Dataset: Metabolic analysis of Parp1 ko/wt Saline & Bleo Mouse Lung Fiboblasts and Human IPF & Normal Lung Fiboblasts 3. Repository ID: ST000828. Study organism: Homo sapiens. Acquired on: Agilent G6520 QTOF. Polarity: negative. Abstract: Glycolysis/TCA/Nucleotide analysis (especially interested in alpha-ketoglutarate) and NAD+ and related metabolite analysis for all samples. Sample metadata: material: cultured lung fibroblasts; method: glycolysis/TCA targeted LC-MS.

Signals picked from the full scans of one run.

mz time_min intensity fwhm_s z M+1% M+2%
480.308 3.29 3.4e4 14 1 25 5
436.282 3.30 3.0e4 13 1 22 -
574.450 3.30 1.8e4 15 1 36 16
524.276 3.30 8.3e3 13 1 33 -
462.297 3.30 6.3e3 13 - - -
421.225 3.34 6.0e4 13 1 26 9
618.475 3.34 1.5e4 17 1 42 16
500.276 3.34 1.1e4 14 1 29 14
478.293 3.34 9.7e3 15 - - -
560.433 3.34 3.8e3 14 1 40 -
604.460 3.37 2.9e4 16 1 40 15
452.277 3.37 2.7e4 16 1 26 5
479.305 3.37 3.8e3 15 - - -
465.303 3.39 1.4e5 14 1 31 10
590.446 3.39 1.1e4 15 1 35 12
793.503 3.42 3.0e5 20 1 46 -
795.516 3.42 1.7e5 25 1 42 -
797.530 3.42 7.0e4 20 1 40 15
769.502 3.45 2.3e5 17 1 45 -
771.515 3.47 1.1e5 29 - - -
767.495 3.47 3.6e4 15 1 49 -
818.553 3.47 3.6e3 11 - - -
773.532 3.50 1.4e5 28 - - -
761.541 3.50 8.2e3 13 - - -
759.517 3.50 6.1e3 18 - - -
747.517 3.52 1.3e6 15 1 44 12
745.502 3.52 8.8e5 15 1 45 -
743.487 3.54 4.3e4 15 - - -
735.513 3.54 5.6e3 15 - - -
719.486 3.55 4.6e5 13 1 41 -
744.502 3.55 1.9e4 14 - - -
733.501 3.55 1.4e4 15 1 46 -
293.178 3.55 5.3e3 13 1 18 -
721.501 3.57 5.7e5 14 1 42 11
717.473 3.57 1.9e4 14 1 46 -
707.485 3.57 7.0e3 14 1 43 -
693.469 3.59 6.5e4 13 1 38 11
791.540 3.59 5.0e3 16 - - -
339.199 3.60 1.4e4 11 1 20 8
691.455 3.60 6.1e3 15 1 41 -
265.147 3.62 1.4e4 12 1 17 -
325.183 3.65 3.0e4 12 1 19 7
367.356 3.70 1.1e4 15 1 25 -
365.341 3.74 1.9e4 14 1 28 -
311.168 3.75 3.0e4 14 1 19 7
363.325 3.75 5.4e3 16 1 35 -
339.325 3.79 6.2e3 17 1 27 -
768.536 3.79 4.2e3 30 - - -
297.152 3.84 9.7e3 15 1 25 8
242.077 3.84 6.4e3 54 - - -
388.251 3.84 4.5e3 17 - - -
248.972 3.84 4.2e3 35 - - -
337.310 3.85 1.2e4 15 1 24 -
359.294 3.85 1.1e4 16 1 26 -
311.294 3.89 1.1e4 18 - - -
355.263 3.92 8.9e3 16 - - -
335.294 3.92 5.3e3 16 1 28 -
333.277 3.94 1.2e4 18 1 25 -
357.278 3.94 9.4e3 16 - - -
331.263 3.99 9.4e4 19 1 24 -
309.279 3.99 4.0e4 19 - - -
297.278 3.99 8.0e3 21 1 24 -
113.023 3.99 4.1e3 96 - - -
217.028 4.00 1.3e4 93 - - -
89.024 4.00 6.5e3 64 - - -
215.032 4.02 3.1e4 91 - - -
327.232 4.04 3.3e5 19 1 23 -
310.282 4.04 9.1e3 21 - - -
363.209 4.05 1.1e4 20 - - -
509.311 4.05 3.9e3 20 - - -
365.217 4.07 6.8e3 20 - - -
379.250 4.07 5.1e3 21 - - -
329.247 4.09 1.6e5 21 1 24 -
307.263 4.10 3.2e4 22 1 22 -
463.325 4.10 8.8e3 21 1 31 -
507.295 4.10 7.3e3 18 - - -
295.263 4.15 5.4e3 21 1 29 -
283.264 4.17 9.4e5 22 1 19 2
305.246 4.17 1.1e5 22 1 21 -
483.294 4.19 1.3e4 21 1 31 -
339.208 4.20 1.3e4 20 1 24 -
461.310 4.20 9.7e3 23 1 29 -
341.211 4.20 5.9e3 21 - - -
303.233 4.24 7.7e5 21 1 21 -
202.025 4.27 5.5e3 15 - - -
377.234 4.27 4.0e3 22 1 29 -
281.248 4.29 1.0e6 22 1 19 -
269.248 4.30 2.3e4 22 1 22 -
909.548 4.30 2.3e4 23 1 56 -
317.225 4.30 4.3e3 19 - - -
201.022 4.32 5.1e4 16 - - -
121.064 4.32 4.0e3 16 1 17 -
301.216 4.34 6.6e4 19 1 21 -
913.576 4.34 8.4e3 23 1 47 18
907.532 4.34 5.4e3 22 - - -
885.550 4.35 5.0e5 21 1 50 17
883.532 4.35 1.1e5 19 1 47 -
881.517 4.35 9.0e4 19 1 51 -
911.562 4.35 1.8e4 23 1 50 -
869.551 4.35 7.4e3 22 1 59 -
